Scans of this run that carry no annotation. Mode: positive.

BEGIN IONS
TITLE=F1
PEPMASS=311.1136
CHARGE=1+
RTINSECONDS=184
89.0604 53
133.0651 46
173.0968 29
187.1122 34
205.0859 38
233.0800 34
247.0971 46
275.0926 32
293.1048 51
311.1122 100
END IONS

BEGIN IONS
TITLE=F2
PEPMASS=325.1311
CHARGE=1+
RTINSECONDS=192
99.0447 68
173.0964 40
201.0913 49
219.1014 43
247.0602 37
247.0957 42
261.1116 47
293.1138 39
307.1215 61
325.1295 100
END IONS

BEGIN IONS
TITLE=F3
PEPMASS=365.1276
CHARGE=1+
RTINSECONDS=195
173.0965 19
213.0906 19
259.1344 18
301.1102 21
305.1099 28
333.1044 28
333.1454 18
347.1176 35
347.1577 23
365.1243 100
END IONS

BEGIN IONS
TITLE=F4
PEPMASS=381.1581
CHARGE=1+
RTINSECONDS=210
173.0963 38
215.1068 36
243.1014 34
257.1175 49
285.1127 40
303.1237 47
317.1393 36
349.1356 34
363.1446 53
381.1556 100
END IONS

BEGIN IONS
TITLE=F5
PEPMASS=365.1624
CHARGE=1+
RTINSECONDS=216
173.0718 66
189.0910 37
241.1217 39
273.0861 57
287.0935 35
287.1289 45
301.1458 40
347.1133 39
347.1501 60
365.1604 100
END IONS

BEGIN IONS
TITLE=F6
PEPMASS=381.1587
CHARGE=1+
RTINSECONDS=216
86.0609 41
215.1071 30
243.1012 33
257.1180 41
275.1289 31
285.1133 33
303.1239 44
317.1404 32
363.1454 45
381.1553 100
END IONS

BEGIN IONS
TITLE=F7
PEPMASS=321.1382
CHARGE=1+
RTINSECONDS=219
173.0964 26
201.0901 28
215.1068 30
243.1006 33
261.1139 27
275.1286 30
279.1343 32
303.1247 37
303.1603 27
321.1364 100
END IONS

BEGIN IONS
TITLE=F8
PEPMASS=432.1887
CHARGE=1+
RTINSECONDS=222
86.0972 100
120.0811 67
146.1178 95
305.1036 47
319.1183 51
347.1130 49
365.1243 63
379.1373 46
383.1364 45
397.1527 73
END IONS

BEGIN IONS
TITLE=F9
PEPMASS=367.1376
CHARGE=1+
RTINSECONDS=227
173.0965 67
191.1067 46
201.0915 69
229.0869 58
247.0968 46
271.1325 46
289.1083 51
335.1149 46
349.1659 60
367.1375 100
END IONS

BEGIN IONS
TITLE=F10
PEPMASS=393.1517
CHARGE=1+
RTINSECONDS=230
227.1071 26
241.1227 27
269.1183 24
287.1287 24
315.1236 34
347.1492 28
361.1297 29
375.1419 40
375.1862 36
393.1541 100
END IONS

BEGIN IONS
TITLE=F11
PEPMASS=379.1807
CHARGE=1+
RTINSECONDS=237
241.0864 39
255.1382 43
273.1472 40
283.1334 43
301.1082 46
301.1438 55
315.1593 46
347.1522 42
361.1667 69
379.1757 100
END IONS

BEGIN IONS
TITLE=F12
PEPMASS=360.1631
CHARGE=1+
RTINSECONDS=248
205.0861 92
233.0812 66
251.0915 73
265.1080 97
283.1186 66
293.1024 90
293.1391 83
311.1135 100
325.1285 72
325.1653 73
END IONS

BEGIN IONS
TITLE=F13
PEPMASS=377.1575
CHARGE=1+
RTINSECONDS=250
117.0550 36
271.1336 49
285.1492 39
299.1284 40
299.1653 38
317.1395 34
345.1344 32
359.1487 32
359.1866 40
377.1583 100
END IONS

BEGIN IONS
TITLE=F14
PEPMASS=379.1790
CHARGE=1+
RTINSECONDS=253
241.1227 47
255.1386 39
259.1334 44
283.1336 44
287.1286 49
301.1443 65
329.1394 48
347.1498 57
361.1655 53
379.1749 100
END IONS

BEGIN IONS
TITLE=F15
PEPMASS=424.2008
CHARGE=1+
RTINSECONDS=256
329.1388 75
347.1500 48
357.1711 51
361.1647 47
371.1873 52
375.1446 73
389.1592 100
389.1985 79
407.1660 74
407.2086 46
END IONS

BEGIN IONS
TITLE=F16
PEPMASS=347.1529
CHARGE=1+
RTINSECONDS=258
227.1069 30
241.1224 29
269.1180 35
287.1295 40
287.1657 27
315.1255 34
315.1611 26
329.1396 30
329.1769 48
347.1497 100
END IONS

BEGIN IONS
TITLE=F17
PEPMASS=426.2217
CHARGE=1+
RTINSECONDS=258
271.1335 55
285.1493 46
299.1284 59
313.1440 68
331.1550 86
341.1391 46
359.1496 87
377.1636 72
391.1768 100
409.1907 52
END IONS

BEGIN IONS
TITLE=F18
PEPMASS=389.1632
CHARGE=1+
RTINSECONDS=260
159.0807 23
269.1157 23
283.1340 28
311.1288 32
311.1653 27
343.1905 25
357.1350 28
357.1722 26
371.1866 47
389.1589 100
END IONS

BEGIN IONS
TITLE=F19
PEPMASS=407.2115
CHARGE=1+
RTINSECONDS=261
227.1076 47
241.1226 50
255.1395 55
283.1345 48
297.1503 57
301.1452 62
315.1612 57
357.1714 54
375.1826 66
407.2088 100
END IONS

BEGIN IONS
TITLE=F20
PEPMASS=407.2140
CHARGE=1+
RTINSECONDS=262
283.1339 43
297.1494 51
301.1444 55
315.1603 44
329.1388 46
329.1759 47
357.1707 49
375.1840 65
389.2022 49
407.2079 100
END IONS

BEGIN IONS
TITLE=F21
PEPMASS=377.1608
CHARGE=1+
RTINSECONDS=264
257.1172 28
285.1132 30
285.1495 29
299.1287 32
299.1649 36
317.1393 29
327.1232 37
359.1485 34
359.1864 35
377.1582 100
END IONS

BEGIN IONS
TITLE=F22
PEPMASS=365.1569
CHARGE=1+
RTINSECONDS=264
227.1075 53
245.1176 61
255.1016 44
259.1335 50
273.1127 54
287.1284 65
305.1390 57
333.1335 65
347.1860 45
365.1585 100
END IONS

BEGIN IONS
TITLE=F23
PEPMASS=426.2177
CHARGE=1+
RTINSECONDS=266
271.1334 65
299.1283 62
313.1442 69
317.1392 56
331.1546 79
359.1494 87
377.1181 48
377.1614 100
391.1759 95
409.1902 57
END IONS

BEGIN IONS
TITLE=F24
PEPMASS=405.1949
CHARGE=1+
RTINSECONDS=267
119.0859 32
267.1385 34
285.1492 31
299.1650 31
313.1445 37
327.1599 49
342.2063 31
373.1674 44
387.1795 42
405.1917 100
END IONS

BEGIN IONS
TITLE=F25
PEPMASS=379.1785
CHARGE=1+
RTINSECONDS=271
199.1124 51
227.1075 48
259.1322 53
287.1288 53
301.1443 70
319.1547 46
329.1387 48
344.1947 100
347.1493 68
379.1740 75
END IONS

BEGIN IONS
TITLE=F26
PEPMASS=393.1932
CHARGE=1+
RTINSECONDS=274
135.0807 45
269.1279 100
283.1337 51
297.1494 47
301.1443 51
315.1600 66
329.1440 43
333.1696 50
361.1662 70
393.1967 88
END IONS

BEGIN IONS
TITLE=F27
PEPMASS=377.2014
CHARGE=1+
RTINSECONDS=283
257.1171 61
285.1140 73
285.1498 66
299.1656 76
317.1765 57
327.1604 59
345.1325 56
345.1711 71
359.1867 63
377.1971 100
END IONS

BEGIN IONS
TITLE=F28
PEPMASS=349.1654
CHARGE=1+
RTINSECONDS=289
229.1227 53
257.1174 61
271.1334 51
271.1701 51
289.1440 66
317.1393 61
317.1756 43
331.1544 48
331.1914 56
349.1637 100
END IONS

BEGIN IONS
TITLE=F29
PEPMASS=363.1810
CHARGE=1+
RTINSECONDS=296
229.1227 37
243.1385 50
257.1172 37
271.1336 53
285.1489 50
303.1599 62
313.1442 38
331.1541 58
345.1696 40
363.1793 100
END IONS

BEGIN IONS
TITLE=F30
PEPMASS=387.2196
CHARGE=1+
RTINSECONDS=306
81.0705 20
95.0859 20
121.1016 22
309.1485 20
309.1859 20
327.1965 25
355.1537 20
355.1915 24
369.2076 26
387.2180 100
END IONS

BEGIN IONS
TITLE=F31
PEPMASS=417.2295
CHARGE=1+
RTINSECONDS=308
95.0862 53
107.0860 59
109.1018 49
119.0859 64
133.1013 59
173.1328 49
187.1122 50
385.2032 56
399.2167 63
417.2288 100
END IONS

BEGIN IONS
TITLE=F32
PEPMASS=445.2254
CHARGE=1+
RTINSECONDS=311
93.0706 70
95.0861 75
107.0860 69
109.0653 92
121.1017 70
135.0807 85
145.1015 88
161.0965 71
413.1997 100
427.2505 82
END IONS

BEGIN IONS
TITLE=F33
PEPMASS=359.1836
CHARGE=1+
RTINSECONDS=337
107.0862 25
121.1018 27
225.1285 25
239.1442 36
253.1229 25
281.1549 31
299.1652 46
327.1591 44
327.1958 36
359.1834 100
END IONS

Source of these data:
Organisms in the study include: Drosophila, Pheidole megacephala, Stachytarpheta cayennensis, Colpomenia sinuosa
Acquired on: Q Exactive
Run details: material: seawater dissolved organic matter; extract: methanol (100%); latitude and longitude as deposited: 21.63 N, 158.05 W; method: C18 reverse phase, positive mode, Q Exactive
Project: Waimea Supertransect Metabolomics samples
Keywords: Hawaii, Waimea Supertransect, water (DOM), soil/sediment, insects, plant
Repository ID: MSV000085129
